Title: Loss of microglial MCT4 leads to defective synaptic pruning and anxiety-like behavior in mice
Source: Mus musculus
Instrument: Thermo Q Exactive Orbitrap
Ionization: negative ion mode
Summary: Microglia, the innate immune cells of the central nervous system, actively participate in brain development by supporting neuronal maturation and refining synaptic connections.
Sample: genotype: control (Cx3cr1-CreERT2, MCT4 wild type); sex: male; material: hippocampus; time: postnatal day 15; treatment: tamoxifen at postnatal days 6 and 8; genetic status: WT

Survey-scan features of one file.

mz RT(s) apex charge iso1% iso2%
347.058 43 1.2e4 - - -
152.043 43 7.7e4 - - -
134.046 43 5.6e4 - - -
186.019 43 4.7e4 - - -
95.979 43 4.2e4 - - -
197.975 43 2.7e4 - - -
194.946 43 2.4e4 - - -
237.988 43 2.4e4 - - -
236.004 43 1.8e4 - - -
138.979 43 1.8e4 - - -
192.964 43 1.7e4 - - -
287.008 43 1.3e4 - - -
256.991 43 9.6e3 - - -
161.099 43 9.6e4 - - -
136.890 43 7.3e4 - - -
108.995 43 5.9e4 - - -
115.919 43 3.3e4 - - -
193.962 43 2.7e4 - - -
135.893 43 2.3e4 - - -
196.894 43 1.8e4 - - -
255.987 43 1.8e4 - - -
176.935 43 1.6e4 - - -
187.009 43 1.5e4 - - -
154.946 43 1.4e4 - - -
201.019 43 1.2e4 - - -
182.963 43 1.0e4 - - -
104.986 44 6.9e4 - - -
118.965 44 6.4e4 - - -
146.996 44 4.9e4 - - -
146.960 44 4.6e4 - - -
76.968 44 4.4e4 - - -
172.957 44 3.8e4 - - -
270.003 44 3.7e4 - - -
189.007 44 3.4e4 - - -
152.926 44 3.2e4 - - -
168.948 44 2.9e4 - - -
177.967 44 2.7e4 - - -
150.937 44 2.1e4 - - -
194.937 44 2.1e4 - - -
210.959 44 1.9e4 - - -
220.959 44 1.7e4 - - -
271.998 44 1.7e4 - - -
202.002 44 1.4e4 - - -
98.971 44 8.6e3 - - -
188.971 44 8.4e4 - - -
194.905 44 5.5e4 - - -
176.043 44 3.7e4 - - -
156.942 44 3.6e4 - - -
218.006 44 2.6e4 - - -
201.025 44 2.1e4 - - -
136.961 44 2.1e4 - - -
169.907 44 1.6e4 - - -
119.001 44 1.6e4 - - -
135.956 44 8.5e3 - - -
254.958 44 8.5e3 - - -
168.027 45 8.2e4 - - -
134.972 45 7.7e4 - - -
122.966 45 6.2e4 - - -
167.043 45 4.8e4 - - -
115.000 45 3.9e4 - - -
118.950 45 3.4e4 - - -
71.010 45 3.4e4 - - -
163.999 45 3.2e4 - - -
182.988 45 3.0e4 - - -
270.942 45 2.8e4 - - -
154.011 45 2.7e4 - - -
200.954 45 2.7e4 - - -
207.998 45 2.3e4 - - -
369.021 45 2.2e4 - - -
192.036 45 2.1e4 - - -
161.993 45 1.9e4 - - -
196.022 45 1.4e4 - - -
192.948 45 1.4e4 - - -
178.933 45 8.7e4 - - -
220.944 45 8.3e4 - - -
116.958 45 7.0e4 - - -
166.935 45 4.7e4 - - -
180.951 45 4.6e4 - - -
178.972 45 4.3e4 - - -
160.948 45 4.3e4 - - -
164.956 45 4.1e4 - - -
185.090 45 2.6e4 - - -
222.014 45 2.4e4 - - -
191.994 45 2.1e4 - - -
214.939 45 2.0e4 - - -
270.976 45 1.2e4 - - -
246.981 46 9.1e4 - - -
316.927 46 5.0e4 - - -
332.901 46 4.7e4 - - -
288.932 46 4.3e4 - - -
250.897 46 4.1e4 - - -
250.955 46 3.9e4 - - -
314.969 46 3.6e4 - - -
234.981 46 3.5e4 - - -
198.074 46 1.5e4 - - -
264.913 46 8.9e4 - - -
278.929 46 8.8e4 - - -
213.085 46 8.5e4 - - -
248.996 46 7.8e4 - - -
330.942 46 7.7e4 - - -
182.967 46 7.7e4 - - -
344.958 46 6.7e4 - - -
346.916 46 6.5e4 - - -
348.932 46 5.0e4 - - -
332.958 46 4.9e4 - - -
128.995 46 4.6e4 - - -
428.919 46 4.6e4 - - -
331.000 46 4.1e4 - - -
430.935 46 3.5e4 - - -
412.945 46 3.4e4 - - -
229.059 46 3.0e4 - - -
414.961 46 3.0e4 - - -
414.904 46 2.9e4 - - -
299.006 46 2.9e4 - - -
398.929 46 2.8e4 - - -
328.984 46 2.7e4 - - -
494.948 46 2.1e4 - - -
496.907 46 2.1e4 - - -
206.010 46 1.8e4 - - -
334.916 46 1.7e4 - - -
596.841 46 1.5e4 - - -
116.971 46 1.5e4 - - -
508.963 46 1.4e4 - - -
264.971 47 9.7e4 - - -
360.932 47 6.3e4 - - -
345.015 47 4.3e4 - - -
442.935 47 3.9e4 - - -
442.992 47 3.9e4 - - -
278.950 47 3.9e4 - - -
510.922 47 3.8e4 - - -
358.995 47 3.8e4 - - -
428.977 47 3.2e4 - - -
262.976 47 3.0e4 - - -
426.961 47 3.0e4 - - -
512.880 47 2.5e4 - - -
444.893 47 2.4e4 - - -
116.977 47 2.0e4 - - -
676.886 47 1.9e4 - - -
171.027 47 1.8e4 - - -
344.979 47 1.6e4 - - -
160.967 47 1.5e4 - - -
578.910 47 1.5e4 - - -
580.868 47 1.4e4 - - -
198.981 47 1.3e4 - - -
280.927 47 1.2e4 - - -
298.931 47 1.1e4 - - -
227.101 47 8.5e4 - - -
458.966 47 7.6e4 - - -
444.950 47 6.1e4 - - -
608.899 47 3.4e4 - - -
540.912 47 3.4e4 - - -
524.938 47 2.7e4 - - -
469.029 47 2.5e4 - - -
552.990 47 2.4e4 - - -
592.925 47 2.3e4 - - -
458.929 47 2.1e4 - - -
606.941 47 2.1e4 - - -
542.928 47 2.0e4 - - -
296.958 47 1.9e4 - - -
240.973 47 1.2e4 - - -
446.948 47 1.0e4 - - -
280.984 47 9.8e3 - - -
485.003 48 9.5e4 - - -
373.010 48 8.8e4 - - -
568.964 48 7.8e4 - - -
470.987 48 7.8e4 - - -
582.980 48 6.2e4 - - -
526.896 48 4.2e4 - - -
680.957 48 4.2e4 - - -
212.956 48 3.5e4 - - -
554.948 48 3.5e4 - - -
622.915 48 3.5e4 - - -
376.927 48 3.5e4 - - -
706.875 48 3.3e4 - - -
456.972 48 3.3e4 - - -
360.953 48 3.1e4 - - -
594.883 48 2.9e4 - - -
446.909 48 2.7e4 - - -
113.992 48 2.6e4 - - -
556.944 48 2.6e4 - - -
567.006 48 2.6e4 - - -
127.995 48 2.5e4 - - -
722.849 48 2.4e4 - - -
650.967 48 2.3e4 - - -
664.984 48 2.3e4 - - -
690.901 48 2.3e4 - - -
692.860 48 2.2e4 - - -
455.013 48 2.2e4 - - -
736.863 48 2.2e4 - - -
540.969 48 2.0e4 - - -
460.963 48 2.0e4 - - -
82.002 48 2.0e4 - - -
526.953 48 2.0e4 - - -
538.974 48 1.9e4 - - -
720.891 48 1.9e4 - - -
790.837 48 1.7e4 - - -
364.945 48 1.4e4 - - -
221.984 48 1.3e4 - - -
230.046 48 1.2e4 - - -
528.912 48 1.2e4 - - -
210.962 48 7.9e4 - - -
280.944 48 6.8e4 - - -
472.945 48 6.4e4 - - -
570.923 48 5.5e4 - - -
131.081 48 5.1e4 - - -
243.075 48 3.3e4 - - -
652.925 48 2.5e4 - - -
764.919 48 2.2e4 - - -
586.936 48 2.2e4 - - -
556.907 48 2.0e4 - - -
804.853 48 1.9e4 - - -
750.902 48 1.8e4 - - -
748.944 48 1.7e4 - - -
684.913 48 1.7e4 - - -
704.916 48 1.6e4 - - -
796.866 48 1.5e4 - - -
782.849 48 1.1e4 - - -
396.983 48 1.1e4 - - -
97.976 48 9.5e3 - - -
614.928 48 9.6e4 - - -
600.912 48 9.4e4 - - -
488.919 48 8.1e4 - - -
474.940 48 6.8e4 - - -
460.924 48 6.6e4 - - -
682.915 48 6.2e4 - - -
586.897 48 5.6e4 - - -
616.885 48 5.5e4 - - -
624.873 48 5.1e4 - - -
630.902 48 5.0e4 - - -
666.942 48 4.8e4 - - -
696.930 48 4.5e4 - - -
698.889 48 4.0e4 - - -
638.888 48 3.9e4 - - -
534.922 48 3.7e4 - - -
392.901 48 3.6e4 - - -
668.899 48 3.6e4 - - -
548.899 48 3.6e4 - - -
712.905 48 3.6e4 - - -
556.885 48 3.4e4 - - -
640.846 48 3.4e4 - - -
294.924 48 3.3e4 - - -
684.873 48 3.1e4 - - -
654.862 48 3.1e4 - - -
572.919 48 3.0e4 - - -
458.909 48 3.0e4 - - -
602.911 48 2.9e4 - - -
474.903 48 2.9e4 - - -
616.926 48 2.9e4 - - -
600.951 48 2.6e4 - - -
438.904 48 2.4e4 - - -
766.876 48 2.4e4 - - -
506.890 48 2.3e4 - - -
476.937 48 2.3e4 - - -
780.891 48 2.2e4 - - -
588.895 48 2.2e4 - - -
462.922 48 2.1e4 - - -
558.902 48 2.1e4 - - -
708.832 48 1.9e4 - - -
492.912 48 1.8e4 - - -
572.880 48 1.8e4 - - -
778.933 48 1.5e4 - - -
794.908 48 1.5e4 - - -
738.823 48 1.5e4 - - -
656.820 48 1.5e4 - - -
544.887 48 1.3e4 - - -
806.811 48 1.3e4 - - -
354.924 48 1.2e4 - - -
536.881 48 1.2e4 - - -
670.898 48 1.2e4 - - -
314.906 48 1.1e4 - - -
544.868 48 1.0e4 - - -
378.921 49 9.1e4 - - -
436.906 49 8.1e4 - - -
324.913 49 6.0e4 - - -
310.934 49 6.0e4 - - -
490.915 49 5.7e4 - - -
476.898 49 4.9e4 - - -
408.912 49 4.8e4 - - -
504.894 49 4.5e4 - - -
422.890 49 3.7e4 - - -
542.871 49 3.4e4 - - -
534.884 49 3.1e4 - - -
610.858 49 2.9e4 - - -
602.871 49 2.8e4 - - -
394.935 49 2.6e4 - - -
558.845 49 2.3e4 - - -
626.831 49 2.2e4 - - -
462.883 49 1.9e4 - - -
380.919 49 1.8e4 - - -
312.932 49 1.8e4 - - -
724.807 49 1.5e4 - - -
478.896 49 1.3e4 - - -
296.918 49 4.3e4 - - -
137.995 49 4.3e4 - - -
376.906 49 4.0e4 - - -
394.895 49 3.1e4 - - -
460.867 49 2.5e4 - - -
474.883 49 2.0e4 - - -
492.873 49 1.8e4 - - -
326.911 49 1.6e4 - - -
408.875 49 1.3e4 - - -
271.081 49 9.9e3 - - -
294.903 50 3.5e4 - - -
528.855 50 1.8e4 - - -
256.947 50 1.3e4 - - -
218.992 50 1.2e4 - - -
544.828 50 1.0e4 - - -
280.887 50 5.5e4 - - -
348.874 50 5.2e4 - - -
362.890 50 5.1e4 - - -
332.901 50 5.0e4 - - -
364.906 50 4.9e4 - - -
266.929 50 4.5e4 - - -
198.941 50 3.3e4 - - -
226.936 50 3.0e4 - - -
380.880 50 2.7e4 - - -
350.890 50 2.6e4 - - -
446.851 50 2.5e4 - - -
282.903 50 2.4e4 - - -
430.878 50 2.3e4 - - -
334.916 50 2.3e4 - - -
364.849 50 2.3e4 - - -
289.067 50 2.2e4 - - -
378.864 50 2.1e4 - - -
304.906 50 2.1e4 - - -
310.898 50 2.0e4 - - -
416.862 50 1.9e4 - - -
196.925 50 1.9e4 - - -
196.946 50 1.8e4 - - -
314.980 50 1.8e4 - - -
316.927 50 1.8e4 - - -
266.911 50 1.8e4 - - -
432.893 50 1.7e4 - - -
280.908 50 1.7e4 - - -
146.951 50 1.7e4 - - -
378.885 50 1.5e4 - - -
350.872 50 1.3e4 - - -
334.895 50 1.3e4 - - -
257.065 50 1.3e4 - - -
203.018 50 1.1e4 - - -
212.920 50 9.9e3 - - -
218.022 50 9.4e3 - - -
266.872 51 4.8e4 - - -
334.859 51 3.1e4 - - -
198.074 51 2.6e4 - - -
252.913 51 2.4e4 - - -
219.014 51 2.4e4 - - -
320.880 51 2.1e4 - - -
212.090 51 1.8e4 - - -
432.836 51 1.7e4 - - -
236.939 51 1.6e4 - - -
142.997 51 1.4e4 - - -
268.887 51 1.4e4 - - -
282.886 51 1.3e4 - - -
102.955 51 1.2e4 - - -
388.810 51 1.1e4 - - -
322.838 51 1.0e4 - - -
160.948 51 7.8e4 - - -
222.902 51 7.6e4 - - -
234.923 51 7.2e4 - - -
206.928 51 5.5e4 - - -
192.957 51 5.3e4 - - -
168.951 51 3.9e4 - - -
166.935 51 3.7e4 - - -
304.848 51 3.5e4 - - -
182.909 51 3.4e4 - - -
290.890 51 3.0e4 - - -
306.864 51 3.0e4 - - -
236.918 51 2.8e4 - - -
318.885 51 2.7e4 - - -
214.048 51 2.7e4 - - -
288.874 51 2.6e4 - - -
220.944 51 2.5e4 - - -
238.876 51 2.5e4 - - -
228.064 51 2.2e4 - - -
184.925 51 1.9e4 - - -
102.961 51 1.7e4 - - -
300.964 51 1.4e4 - - -
252.895 51 1.4e4 - - -
282.866 51 1.4e4 - - -
350.833 51 1.3e4 - - -
318.864 51 1.2e4 - - -
320.822 51 1.1e4 - - -
266.892 51 1.1e4 - - -
372.836 51 1.0e4 - - -
274.916 51 1.0e4 - - -
272.901 51 9.7e3 - - -
271.998 51 9.1e3 - - -
340.957 51 8.0e3 - - -
356.862 51 7.5e3 - - -
272.970 51 7.3e3 - - -
220.887 52 8.2e4 - - -
162.967 52 7.9e4 - - -
178.941 52 6.8e4 - - -
236.861 52 5.5e4 - - -
178.933 52 2.9e4 - - -
260.880 52 2.3e4 - - -
200.923 52 2.2e4 - - -
123.979 52 2.2e4 - - -
180.930 52 2.0e4 - - -
